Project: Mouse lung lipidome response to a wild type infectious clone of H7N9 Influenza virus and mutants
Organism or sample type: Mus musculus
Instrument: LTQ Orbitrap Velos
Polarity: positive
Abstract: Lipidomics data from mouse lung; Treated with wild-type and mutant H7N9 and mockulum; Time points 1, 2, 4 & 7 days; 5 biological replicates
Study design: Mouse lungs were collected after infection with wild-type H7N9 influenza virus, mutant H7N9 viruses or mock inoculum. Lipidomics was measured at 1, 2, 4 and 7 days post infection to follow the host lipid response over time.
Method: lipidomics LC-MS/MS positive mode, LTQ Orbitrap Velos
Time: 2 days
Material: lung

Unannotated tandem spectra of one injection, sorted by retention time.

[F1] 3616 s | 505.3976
489.134 (52)
488.419 (216)
487.485 (999)
486.465 (68)
469.527 (134)
463.280 (58)
460.372 (277)
459.411 (113)
456.953 (67)
455.516 (86)
450.528 (57)
447.397 (230)
446.419 (49)
445.469 (202)
442.471 (107)
431.403 (131)
424.284 (73)
418.367 (54)
417.230 (178)
386.877 (43)
373.444 (53)
359.361 (52)
307.676 (50)
283.122 (113)
281.188 (145)
211.123 (56)
161.089 (48)
137.118 (44)

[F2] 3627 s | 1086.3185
1052.393 (238)
1038.216 (999)
577.266 (111)
504.223 (160)
503.277 (135)
446.197 (40)
430.133 (87)
429.186 (191)
371.193 (98)
356.023 (249)
355.103 (289)
340.979 (62)
282.067 (47)
281.119 (85)

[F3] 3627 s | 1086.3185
1051.305 (268)
1037.262 (999)
1035.760 (51)
577.090 (50)
503.184 (272)
445.216 (104)
429.170 (335)
371.209 (92)
355.083 (545)
340.982 (93)
325.058 (41)
281.072 (162)
267.041 (67)

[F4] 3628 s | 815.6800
797.710 (131)
796.687 (115)
184.983 (146)
184.014 (999)

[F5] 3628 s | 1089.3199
1071.031 (51)
1057.864 (61)
1054.190 (646)
1052.944 (69)
1040.317 (999)
1039.208 (235)
1038.300 (115)
1024.274 (69)
579.241 (134)
520.803 (61)
506.200 (140)
505.125 (167)
504.185 (312)
503.140 (100)
447.212 (56)
432.110 (155)
431.102 (323)
430.161 (263)
429.160 (107)
371.147 (59)
357.037 (215)
356.054 (292)
355.055 (307)
343.114 (77)
342.036 (77)
341.096 (103)
282.075 (73)
281.072 (339)

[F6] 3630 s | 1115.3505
1071.749 (197)
1053.441 (709)
1052.795 (192)
1039.238 (999)
520.134 (139)
505.089 (326)
504.150 (187)
503.285 (659)
446.186 (226)
445.062 (142)
431.136 (572)
430.144 (203)
429.134 (665)
417.026 (152)
371.113 (162)
357.159 (351)
356.069 (756)
355.107 (780)
341.087 (309)
328.260 (214)
325.004 (133)
283.147 (231)
282.101 (170)
281.074 (738)
267.983 (246)
267.062 (136)
266.093 (141)
265.117 (218)

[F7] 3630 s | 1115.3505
1072.445 (127)
1071.026 (189)
1069.748 (548)
1052.424 (738)
1038.167 (383)
1022.148 (193)
1013.820 (108)
929.627 (76)
911.491 (72)
814.039 (141)
799.363 (106)
577.146 (111)
519.165 (84)
504.256 (504)
503.308 (438)
469.691 (79)
445.152 (144)
430.082 (237)
429.199 (627)
415.015 (69)
370.970 (115)
356.063 (728)
355.019 (999)
327.839 (122)
282.096 (305)
281.087 (158)
268.072 (115)
264.999 (269)

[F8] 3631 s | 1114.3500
1069.771 (194)
1068.848 (999)
1067.995 (134)
1051.326 (164)
1037.257 (287)
1012.623 (65)
577.264 (89)
519.129 (66)
503.116 (452)
445.249 (99)
429.096 (514)
415.112 (59)
371.167 (102)
355.120 (643)
341.021 (196)
325.081 (62)
281.061 (327)
267.025 (66)
251.048 (52)

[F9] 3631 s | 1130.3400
1112.234 (702)
1097.568 (534)
1095.385 (789)
1086.072 (194)
1077.569 (817)
1056.867 (999)
1018.172 (283)
991.036 (509)
989.903 (392)
968.906 (197)
883.650 (579)
881.930 (849)
835.938 (754)
784.810 (668)
722.840 (334)
616.598 (290)
556.661 (318)
548.610 (486)
508.288 (299)
504.495 (485)
503.278 (419)
480.451 (463)
455.183 (295)
450.464 (560)
445.416 (265)
431.123 (420)
429.272 (622)
376.251 (265)

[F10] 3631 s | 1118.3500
1100.419 (280)
1055.307 (782)
1041.275 (798)
956.916 (569)
801.406 (170)
632.783 (653)
616.725 (203)
614.679 (466)
602.652 (156)
577.435 (179)
506.095 (484)
505.235 (582)
503.232 (168)
432.378 (146)
431.172 (537)
429.127 (256)
373.140 (162)
371.266 (220)
358.092 (204)
357.117 (999)
356.271 (565)
355.037 (599)
345.075 (147)
342.985 (243)
341.071 (314)
282.096 (242)
281.133 (317)
267.045 (225)

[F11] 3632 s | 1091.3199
1086.963 (753)
968.867 (678)
904.603 (690)
787.312 (635)
785.419 (652)
765.940 (756)
733.447 (697)
728.353 (632)
675.562 (755)
572.540 (770)
570.053 (567)
416.237 (658)
401.290 (625)
360.267 (698)
324.805 (714)
264.268 (999)
140.968 (779)

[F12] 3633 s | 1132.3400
1114.266 (686)
1097.755 (616)
1096.168 (999)
1075.077 (575)
1030.722 (618)
999.749 (527)
971.962 (638)
935.896 (501)
837.985 (445)
836.718 (794)
835.578 (582)
829.878 (542)
784.785 (531)
651.845 (800)
646.833 (406)
628.672 (947)
614.236 (472)
605.591 (525)
602.591 (411)
566.555 (464)
554.345 (457)
507.219 (432)
455.245 (427)
417.097 (507)
356.139 (449)
320.304 (441)
288.996 (432)
264.283 (683)

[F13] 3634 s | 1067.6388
1011.579 (120)
955.515 (887)
899.453 (999)
843.391 (981)
787.327 (206)

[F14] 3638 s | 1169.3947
1152.979 (57)
1097.826 (63)
1096.958 (205)
1096.311 (94)
1071.750 (326)
1070.766 (999)
1069.719 (334)
1014.728 (69)
835.858 (63)

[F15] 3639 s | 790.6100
747.612 (89)
649.514 (103)
605.570 (912)
186.006 (102)
185.002 (259)
183.984 (999)

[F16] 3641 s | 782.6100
764.642 (192)
723.572 (463)
722.618 (126)
642.323 (47)
641.632 (999)
619.696 (52)
602.662 (65)
601.690 (163)
600.711 (42)
599.613 (68)
446.364 (44)
421.369 (64)
420.367 (185)
419.403 (51)
393.307 (104)
392.320 (737)
391.376 (315)
390.331 (102)
364.286 (97)
363.325 (43)
265.279 (52)
264.234 (68)
184.045 (111)

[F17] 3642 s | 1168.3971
1095.817 (78)
1070.708 (395)
1069.716 (999)
1068.738 (215)
1013.643 (48)

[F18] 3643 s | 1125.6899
1109.028 (178)
1107.930 (448)
1106.860 (298)
1080.857 (117)
1079.773 (144)
1067.699 (999)
1065.859 (310)
1037.185 (99)
1022.856 (58)
1009.646 (94)
995.915 (59)
983.998 (84)
932.817 (61)
893.563 (106)
869.989 (87)
841.572 (102)
835.744 (227)
815.733 (67)
810.840 (117)
801.687 (78)
769.707 (63)
764.707 (61)
697.736 (169)
601.272 (65)
551.379 (126)
526.329 (105)
489.261 (90)
428.368 (57)

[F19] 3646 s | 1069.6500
1013.584 (176)
957.522 (999)
956.519 (259)
901.459 (928)
900.457 (384)
845.397 (705)
844.394 (477)
843.391 (56)
789.335 (119)
788.333 (107)

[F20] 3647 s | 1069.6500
1013.674 (999)
1012.901 (196)
957.686 (164)
956.614 (41)

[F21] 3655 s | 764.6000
665.484 (57)
640.606 (63)
623.509 (206)
185.985 (104)
184.973 (277)
183.995 (999)

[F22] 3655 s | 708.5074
663.450 (100)
607.389 (540)
551.326 (999)
495.264 (731)
439.201 (52)
185.076 (60)
184.072 (246)

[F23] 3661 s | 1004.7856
987.820 (180)
986.807 (356)
969.642 (63)
961.167 (77)
959.964 (118)
945.074 (115)
941.945 (146)
941.116 (70)
923.674 (164)
905.734 (78)
874.653 (65)
848.669 (99)
846.770 (147)
846.101 (61)
836.742 (122)
835.831 (70)
800.868 (64)
777.135 (78)
760.837 (79)
749.549 (74)
729.781 (84)
723.928 (161)
625.630 (999)
624.608 (727)
623.627 (113)
611.534 (87)
474.257 (58)
430.397 (78)

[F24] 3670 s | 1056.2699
1038.786 (42)
1038.047 (88)
519.132 (294)
503.085 (185)
445.097 (969)
429.988 (42)
429.039 (544)
415.011 (80)
371.032 (959)
358.945 (51)
355.008 (999)
340.971 (484)
327.004 (59)
324.982 (156)
297.055 (60)
281.030 (401)
266.916 (335)
250.943 (135)
248.970 (62)
222.926 (46)

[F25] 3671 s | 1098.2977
1090.814 (189)
1083.177 (340)
1082.133 (999)
1081.068 (851)
1055.889 (198)
1046.834 (205)
1038.932 (209)
1024.077 (551)
1021.964 (176)
1007.082 (247)
993.906 (233)
925.793 (210)
901.214 (231)
897.626 (270)
840.806 (185)
838.679 (286)
836.857 (266)
810.231 (298)
794.009 (262)
784.807 (205)
777.629 (201)
773.638 (196)
751.563 (175)
729.816 (188)
665.704 (229)
461.341 (389)
447.548 (170)
380.375 (177)

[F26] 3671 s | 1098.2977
1081.172 (435)
1079.972 (999)
1075.385 (157)
1067.637 (123)
1052.305 (109)
1039.054 (85)
1038.065 (379)
1037.015 (116)
1035.606 (126)
989.025 (90)
969.151 (155)
959.905 (93)
954.710 (115)
941.525 (209)
938.127 (121)
924.860 (190)
883.708 (333)
875.753 (102)
835.730 (306)
810.692 (85)
809.748 (87)
774.819 (136)
683.598 (120)
575.271 (87)
563.309 (135)
452.186 (102)
446.253 (155)
346.089 (89)

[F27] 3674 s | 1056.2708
521.240 (205)
520.281 (113)
519.246 (90)
505.192 (151)
503.186 (287)
463.322 (153)
447.171 (431)
446.057 (164)
445.206 (996)
431.135 (290)
430.115 (412)
429.088 (375)
373.050 (556)
372.109 (550)
371.117 (999)
357.054 (436)
356.145 (423)
355.071 (892)
343.038 (315)
342.070 (356)
341.029 (580)
325.060 (110)
282.996 (136)
282.113 (235)
281.036 (551)
269.025 (143)
266.986 (361)
250.996 (314)

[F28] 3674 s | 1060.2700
1043.052 (448)
1042.044 (420)
578.470 (495)
461.354 (593)
448.132 (430)
447.130 (695)
446.131 (489)
445.200 (474)
433.253 (621)
431.121 (587)
430.193 (357)
374.168 (306)
373.139 (894)
372.055 (323)
371.112 (632)
359.073 (238)
358.102 (246)
357.036 (783)
356.087 (656)
355.029 (999)
343.036 (447)
342.083 (424)
340.971 (547)
283.038 (319)
282.108 (291)
281.041 (448)
268.981 (202)
266.901 (426)

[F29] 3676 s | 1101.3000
1089.808 (259)
1084.522 (175)
1083.074 (214)
1079.004 (999)
1071.745 (139)
1068.824 (335)
1067.749 (209)
1067.075 (148)
1055.905 (176)
1042.160 (255)
1041.219 (248)
1026.855 (203)
996.936 (229)
970.933 (234)
966.821 (151)
946.165 (130)
931.737 (152)
929.745 (134)
771.048 (180)
763.724 (152)
754.970 (155)
733.388 (183)
713.453 (227)
676.519 (132)
493.993 (142)
427.351 (174)
355.167 (224)
255.174 (213)

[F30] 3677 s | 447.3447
431.030 (50)
307.133 (346)
289.017 (999)
148.933 (64)
141.035 (692)
99.088 (142)
85.099 (167)

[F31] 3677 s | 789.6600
771.816 (129)
604.628 (53)
186.130 (61)
185.044 (210)
184.024 (999)

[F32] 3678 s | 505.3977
497.550 (48)
496.286 (92)
489.127 (59)
488.392 (227)
487.548 (999)
486.575 (62)
477.570 (53)
473.535 (41)
469.396 (133)
463.354 (63)
461.191 (55)
460.297 (454)
459.451 (84)
447.373 (150)
445.410 (260)
431.418 (100)
417.226 (212)
415.317 (80)
375.384 (59)
372.387 (72)
343.168 (48)
283.149 (277)
282.087 (138)
281.079 (218)
279.247 (44)
277.295 (49)
253.267 (51)
195.125 (44)

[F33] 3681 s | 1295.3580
1261.507 (999)
1260.530 (431)
1259.927 (87)
1136.102 (60)
1092.785 (69)
891.380 (130)
799.595 (145)
519.263 (41)
503.236 (100)
431.187 (94)
430.027 (83)
429.056 (55)
355.107 (119)
341.019 (40)
282.173 (54)
281.103 (61)

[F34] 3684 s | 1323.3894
1261.277 (999)
1245.489 (61)
1244.784 (57)
923.902 (48)
914.938 (62)
652.266 (50)
577.211 (131)
505.203 (257)
504.183 (89)
503.220 (218)
446.202 (66)
444.992 (257)
431.175 (99)
430.115 (411)
429.134 (466)
400.148 (54)
373.047 (72)
357.117 (106)
356.090 (139)
355.168 (868)
343.036 (75)
341.961 (138)
340.999 (168)
327.060 (139)
325.065 (145)
283.162 (47)
282.186 (122)
281.038 (204)

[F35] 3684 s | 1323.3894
1305.323 (181)
1260.197 (184)
1243.623 (204)
1041.198 (62)
1038.104 (79)
963.528 (111)
889.064 (189)
777.777 (127)
729.844 (68)
641.644 (64)
638.511 (92)
594.424 (153)
578.482 (80)
577.153 (82)
520.266 (88)
504.240 (588)
503.139 (492)
501.911 (89)
445.131 (133)
430.182 (174)
429.056 (736)
373.064 (280)
372.290 (106)
371.178 (539)
370.228 (87)
356.073 (434)
355.169 (999)
341.043 (547)

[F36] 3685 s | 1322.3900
1259.275 (524)
1258.377 (268)
1256.635 (117)
1243.302 (64)
1241.973 (51)
741.236 (65)
691.537 (79)
651.082 (73)
576.545 (107)
519.352 (51)
503.229 (531)
445.222 (197)
429.153 (999)
371.168 (247)
355.143 (609)
341.006 (244)
339.067 (189)
326.962 (99)
324.962 (96)
281.061 (433)

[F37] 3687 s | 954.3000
911.782 (42)
613.094 (41)
581.955 (41)
574.526 (43)
492.879 (43)
287.960 (45)
284.928 (41)
269.762 (46)
239.074 (207)
238.080 (235)
237.078 (999)

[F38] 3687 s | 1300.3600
1265.268 (999)
1264.224 (840)

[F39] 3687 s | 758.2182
415.036 (168)
400.984 (45)
359.028 (653)
355.069 (175)
344.976 (379)
341.017 (396)
326.965 (92)
324.986 (75)
299.061 (999)
285.009 (290)
281.050 (736)
266.998 (52)
239.094 (205)
225.042 (428)
221.084 (439)
184.073 (368)
167.055 (208)
149.044 (933)
147.065 (55)

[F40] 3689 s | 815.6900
797.762 (223)
796.690 (78)
185.977 (59)
185.009 (225)
184.018 (999)

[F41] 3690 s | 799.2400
781.715 (295)
780.694 (66)
756.549 (51)
755.596 (132)
740.632 (153)
739.570 (316)
658.696 (75)
657.632 (180)
183.989 (999)

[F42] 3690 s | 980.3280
963.929 (65)
962.891 (143)
921.768 (42)
904.237 (283)
835.748 (999)
696.568 (54)
681.988 (69)
629.523 (57)
600.608 (102)
504.113 (66)
356.115 (40)
355.101 (73)

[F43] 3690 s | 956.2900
932.914 (51)
900.457 (999)
899.454 (433)
844.395 (674)
843.387 (418)
824.430 (130)
811.610 (40)
787.318 (62)
768.374 (49)
739.615 (40)
651.690 (57)
476.983 (43)
438.687 (46)
409.140 (44)
312.356 (44)
239.075 (145)
238.080 (175)
237.079 (305)
204.215 (48)
148.195 (44)

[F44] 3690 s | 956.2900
907.272 (999)
906.402 (100)
900.495 (265)
899.527 (209)
239.097 (45)
237.051 (58)

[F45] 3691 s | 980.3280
970.863 (106)
963.056 (204)
962.133 (321)
935.884 (91)
934.705 (148)
931.305 (63)
919.979 (101)
908.801 (119)
903.383 (549)
893.035 (99)
856.653 (77)
836.961 (100)
835.765 (77)
834.869 (75)
833.833 (84)
777.985 (123)
771.662 (71)
611.871 (85)
600.602 (999)
599.596 (677)
569.498 (71)
560.266 (67)
512.689 (61)
503.134 (99)
429.183 (65)
355.203 (135)
341.110 (234)
281.035 (113)

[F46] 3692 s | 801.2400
783.683 (122)
782.752 (304)
758.598 (95)
757.586 (171)
742.697 (75)
741.514 (108)
660.584 (824)
659.586 (997)
638.634 (77)
619.610 (50)
184.912 (124)
184.003 (999)

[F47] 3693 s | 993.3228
977.302 (215)
975.601 (392)
974.794 (478)
935.802 (148)
933.843 (999)
918.988 (319)
917.775 (486)
900.878 (142)
897.986 (149)
829.809 (487)
811.859 (343)
810.863 (122)
809.697 (122)
797.792 (469)
716.701 (162)
683.742 (214)
647.696 (229)
616.449 (154)
607.857 (171)
503.740 (123)
497.427 (185)
493.447 (159)
492.658 (120)
442.270 (200)
433.336 (126)
419.280 (128)
416.177 (271)
389.145 (314)

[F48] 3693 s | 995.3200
977.878 (999)
976.743 (282)
959.534 (183)
948.789 (236)
936.170 (189)
934.762 (260)
908.193 (138)
876.027 (224)
854.781 (162)
837.779 (169)
835.730 (124)
812.718 (167)
811.863 (195)
809.647 (113)
803.553 (246)
802.535 (390)
636.289 (197)
629.588 (149)
618.039 (186)
613.586 (176)
605.114 (164)
600.084 (274)
576.578 (116)
467.772 (228)
405.469 (301)
387.393 (143)
386.320 (133)
357.096 (147)

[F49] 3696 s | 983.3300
965.967 (999)
947.830 (146)
923.526 (149)
906.416 (637)
873.918 (126)
842.557 (288)
837.772 (920)
836.883 (350)
835.813 (123)
825.818 (335)
817.835 (126)
788.665 (183)
778.741 (141)
777.477 (155)
776.811 (122)
770.130 (134)
745.496 (147)
727.759 (122)
656.468 (178)
637.888 (166)
594.312 (124)
504.047 (191)
446.108 (156)
429.201 (144)
411.222 (109)
325.119 (135)
295.103 (173)
283.304 (136)

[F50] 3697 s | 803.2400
785.757 (55)
784.759 (67)
760.625 (261)
759.600 (498)
744.636 (55)
743.779 (60)
743.083 (48)
679.642 (96)
678.650 (66)
662.654 (41)
661.734 (149)
185.077 (64)
183.986 (999)

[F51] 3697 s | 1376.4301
1358.907 (999)
1358.175 (338)
1326.770 (432)
1316.765 (235)
1279.185 (175)
1259.781 (125)
1130.975 (71)
879.315 (227)
